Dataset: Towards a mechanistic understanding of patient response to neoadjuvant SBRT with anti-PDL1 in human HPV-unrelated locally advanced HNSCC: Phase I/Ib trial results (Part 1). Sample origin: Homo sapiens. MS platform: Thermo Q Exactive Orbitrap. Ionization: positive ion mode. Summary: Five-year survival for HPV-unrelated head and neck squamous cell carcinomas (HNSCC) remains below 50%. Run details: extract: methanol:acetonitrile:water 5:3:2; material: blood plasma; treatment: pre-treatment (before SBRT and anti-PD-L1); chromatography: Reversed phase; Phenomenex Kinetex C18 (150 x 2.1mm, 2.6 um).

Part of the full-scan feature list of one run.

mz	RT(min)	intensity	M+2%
116.053	1.91	7.2e4	-
178.086	1.91	7.1e4	-
132.531	1.91	6.2e4	-
215.128	1.91	5.7e4	-
770.565	1.91	4.9e4	-
231.101	1.91	4.7e4	-
130.123	1.91	3.7e4	-
70.066	1.91	3.3e4	-
81.045	1.92	1.8e5	-
98.985	1.92	1.6e5	-
142.123	1.92	1.5e5	-
125.000	1.92	1.4e5	-
510.355	1.92	1.4e5	-
131.534	1.92	1.3e5	-
95.061	1.92	1.0e5	-
380.256	1.92	9.9e4	-
225.060	1.92	9.6e4	-
790.558	1.92	9.5e4	-
160.973	1.92	9.3e4	-
211.169	1.92	8.7e4	-
153.127	1.92	8.4e4	-
329.270	1.92	6.8e4	-
89.069	1.92	6.6e4	-
213.185	1.92	6.6e4	-
230.175	1.92	6.4e4	-
757.620	1.92	6.0e4	-
127.016	1.92	5.9e4	-
357.278	1.92	5.2e4	-
194.525	1.92	5.1e4	-
185.096	1.92	5.0e4	-
225.148	1.92	5.0e4	-
81.071	1.92	4.7e4	-
373.273	1.92	4.4e4	-
343.285	1.92	2.8e5	-
689.558	1.92	2.5e5	-
543.327	1.92	2.2e5	-
504.308	1.92	2.1e5	-
785.651	1.92	2.1e5	-
813.682	1.92	2.0e5	-
328.248	1.92	2.0e5	-
